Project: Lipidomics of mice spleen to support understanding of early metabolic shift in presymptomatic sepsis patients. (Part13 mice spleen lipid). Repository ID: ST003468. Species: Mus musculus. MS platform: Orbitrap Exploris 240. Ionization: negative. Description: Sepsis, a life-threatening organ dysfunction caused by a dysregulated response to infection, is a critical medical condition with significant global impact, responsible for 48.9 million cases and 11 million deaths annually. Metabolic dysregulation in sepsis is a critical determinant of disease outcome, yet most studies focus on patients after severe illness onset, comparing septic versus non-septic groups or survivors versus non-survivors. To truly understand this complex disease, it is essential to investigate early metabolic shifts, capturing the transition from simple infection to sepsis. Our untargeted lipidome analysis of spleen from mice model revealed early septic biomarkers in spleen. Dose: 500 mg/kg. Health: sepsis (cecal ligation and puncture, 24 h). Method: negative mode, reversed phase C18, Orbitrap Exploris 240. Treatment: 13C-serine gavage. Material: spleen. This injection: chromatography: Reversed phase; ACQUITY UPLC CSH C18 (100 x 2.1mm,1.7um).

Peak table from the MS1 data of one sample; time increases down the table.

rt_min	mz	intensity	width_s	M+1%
13.63	874.665	4.4e5	6	-
13.63	996.075	3.8e5	3	-
13.63	834.622	3.4e5	4	-
13.63	596.121	3.4e5	9	-
13.64	861.183	1.3e6	3	72
13.64	935.112	7.5e5	8	61
13.64	860.638	7.3e5	7	61
13.64	789.143	3.9e5	3	-
13.64	521.083	3.2e5	3	-
13.65	1272.207	1.3e6	6	99
13.65	899.646	8.7e5	4	-
13.65	1009.131	5.2e5	7	88
13.65	821.175	3.5e5	3	-
13.65	1277.203	2.5e5	4	-
13.65	821.630	2.5e5	3	-
13.65	891.196	2.3e5	3	-
13.65	859.204	1.9e5	3	-
13.66	1262.181	1.4e6	8	103
13.66	1151.188	1.4e6	5	-
13.66	1265.165	1.2e6	6	76
13.66	730.575	5.1e5	5	38
13.66	835.625	2.8e5	3	-
13.66	916.636	1.8e5	3	-
13.68	1252.147	6.0e5	9	-
13.68	952.169	2.2e5	5	-
13.68	1216.138	2.1e5	4	-
13.69	1254.148	1.1e6	10	91
13.69	1159.238	7.7e5	4	110
13.69	1292.172	4.8e5	8	-
13.69	1182.205	3.3e5	10	89
13.69	299.002	1.5e5	5	-
13.70	1213.158	3.5e5	8	99
13.70	886.653	3.0e5	6	66
13.70	1211.154	2.5e5	6	89
13.70	1240.170	2.2e5	3	78
13.70	1371.149	2.1e5	5	-
13.70	1326.105	2.0e5	4	55
13.70	1131.258	1.6e5	4	-
13.71	1277.098	1.1e6	6	121
13.71	780.590	7.7e5	5	52
13.71	1282.094	4.6e5	6	44
13.71	219.845	1.8e5	6	-
13.71	848.577	1.6e5	3	-
13.71	1323.103	1.5e5	4	-
13.72	754.575	3.1e5	6	57
13.73	769.621	3.1e5	3	51
13.73	1215.158	2.4e5	3	-
13.74	1065.222	7.2e5	3	98
13.74	1076.115	6.9e5	3	80
13.74	1206.059	5.2e5	3	95
13.74	936.668	4.7e5	4	45
13.74	1084.148	4.6e5	3	-
13.74	1075.117	4.5e5	3	-
13.74	1205.058	4.3e5	4	-
13.74	1074.111	4.0e5	3	-
13.74	1295.108	3.1e5	3	92
13.74	1252.067	2.2e5	2	107
13.74	1066.090	2.1e5	3	-
13.74	1441.186	1.7e5	13	-
13.74	1441.073	1.7e5	3	-
13.75	1087.216	2.6e5	3	-
13.75	210.950	1.6e5	14	-
13.76	1050.150	6.1e5	5	90
13.76	964.211	4.1e5	5	-
13.76	910.652	2.2e5	5	59
13.76	1337.064	1.9e5	6	-
13.76	715.573	1.8e5	3	-
13.76	1085.217	1.7e5	6	-
13.77	1042.120	9.6e5	5	68
13.77	1180.205	6.8e5	4	60
13.77	977.231	6.2e5	5	-
13.77	1174.199	2.6e5	8	-
13.77	1242.077	1.6e5	6	-
13.78	1155.187	1.2e6	5	59
13.78	1040.123	8.5e5	5	101
13.78	521.082	7.4e5	5	48
13.78	978.231	6.7e5	4	71
13.78	861.184	6.2e5	5	63
13.78	1223.127	4.8e5	4	46
13.78	661.110	4.0e5	4	54
13.78	1032.091	3.4e5	5	83
13.78	1031.092	2.7e5	5	-
13.78	1207.097	2.7e5	2	-
13.78	1431.119	2.6e5	14	-
13.78	1191.096	2.5e5	12	-
13.78	1030.092	2.4e5	4	-
13.78	1339.066	2.3e5	8	87
13.78	1194.097	2.3e5	4	-
13.78	1398.032	2.3e5	7	-
13.78	1074.170	2.1e5	3	-
13.78	1214.136	2.0e5	3	113
13.78	997.123	1.8e5	3	-
13.78	936.111	1.8e5	6	81
13.78	1204.099	1.7e5	3	-
13.78	1250.114	1.6e5	5	79
13.80	1389.003	3.2e5	6	132
13.80	1388.002	2.1e5	7	-
13.80	1338.067	1.7e5	10	-
13.81	949.163	1.4e6	5	82
13.81	1040.215	9.8e5	6	87
13.81	878.125	3.4e5	3	-
13.81	879.123	3.0e5	3	56
13.81	1174.109	2.7e5	5	75
13.81	1104.204	1.6e5	7	-
13.82	1039.215	8.5e5	7	-
13.82	1324.107	4.7e5	3	90
13.82	1077.188	3.2e5	5	82
13.82	1075.187	2.7e5	7	97
13.82	654.559	2.6e5	3	-
13.82	912.672	2.1e5	6	59
13.82	756.590	2.1e5	5	-
13.83	638.573	1.3e6	4	39
13.83	664.588	7.9e5	4	42
13.83	772.586	5.2e5	5	52
13.83	628.544	5.0e5	4	37
13.83	655.563	3.8e5	4	61
13.83	1323.106	3.2e5	3	-
13.83	221.025	2.6e5	14	-
13.83	339.199	2.4e5	15	-
13.83	1069.278	1.6e5	4	-
13.84	1101.253	9.3e5	3	-
13.84	567.088	7.3e5	3	-
13.84	1010.131	4.2e5	4	88
13.84	927.677	2.2e5	5	66
13.84	1248.133	1.5e5	5	-
13.84	1393.997	1.5e5	7	-
13.84	343.994	1.5e5	15	-
13.85	859.690	1.4e6	5	55
13.85	871.662	1.2e6	4	46
13.85	1146.092	1.1e6	5	95
13.85	1145.090	9.3e5	5	-
13.85	1103.253	8.5e5	3	60
13.85	461.116	7.2e5	3	48
13.85	1173.224	6.9e5	4	37
13.85	803.105	6.1e5	4	68
13.85	990.646	6.0e5	4	65
13.85	893.155	5.1e5	3	71
13.85	1379.107	4.5e5	5	113
13.85	1009.130	3.9e5	5	-
13.85	507.121	3.7e5	3	-
13.85	1192.097	3.5e5	8	117
13.85	1114.227	3.4e5	4	-
13.85	1175.296	3.2e5	5	-
13.85	569.086	2.8e5	3	-
13.85	912.623	2.7e5	3	66
13.85	1058.635	2.3e5	3	-
13.85	1399.031	2.2e5	7	129
13.85	939.644	2.1e5	3	-
13.85	316.948	2.0e5	14	-
13.85	1123.230	2.0e5	5	79
13.85	938.631	1.9e5	3	-
13.85	1195.097	1.9e5	9	-
13.85	1320.141	1.7e5	5	-
13.85	997.076	1.7e5	5	-
13.85	1271.225	1.6e5	6	-
13.85	1217.224	1.5e5	5	-
13.85	1052.616	1.5e5	4	-
13.86	1161.222	4.4e5	4	110
13.86	984.630	2.6e5	3	73
13.86	1055.046	2.5e5	7	-
13.86	798.601	2.4e5	5	-
13.86	953.589	2.3e5	4	-
13.86	954.593	2.2e5	3	-
13.86	1021.578	2.2e5	3	-
13.86	980.614	1.6e5	3	-
13.86	995.078	1.6e5	7	-
13.86	1144.132	1.5e5	5	-
13.87	527.447	8.9e5	4	41
13.87	1264.140	8.8e5	11	111
13.87	818.628	8.2e5	4	57
13.87	1268.226	8.0e5	9	-
13.87	1248.219	8.0e5	5	122
13.87	896.643	6.5e5	4	82
13.87	1247.219	5.6e5	5	-
13.87	1381.218	3.3e5	8	75
13.87	833.674	3.2e5	4	37
13.87	1280.296	1.9e5	3	-
13.88	1427.118	2.9e5	12	124
13.88	1304.211	2.6e5	3	97
13.88	1379.220	2.5e5	15	-
13.88	964.631	1.9e5	3	-
13.88	1383.873	1.9e5	3	64
13.88	1432.121	1.8e5	13	-
13.88	493.241	1.7e5	14	-
13.89	758.591	9.4e5	3	47
13.89	1301.205	1.6e5	12	-
13.90	1263.138	7.9e5	10	-
13.91	1337.196	1.1e6	7	-
13.91	1340.191	1.1e6	7	-
13.91	1342.193	4.1e5	5	-
13.93	1038.235	1.3e6	4	83
13.93	664.588	9.2e5	4	55
13.93	242.943	6.9e5	104	-
13.93	815.177	6.6e5	5	-
13.93	514.893	3.8e5	6	-
13.93	1387.166	2.7e5	7	-
13.94	1037.234	1.2e6	4	-
13.94	1273.305	1.0e6	4	106
13.94	803.105	6.7e5	3	-
13.94	935.111	5.9e5	4	67
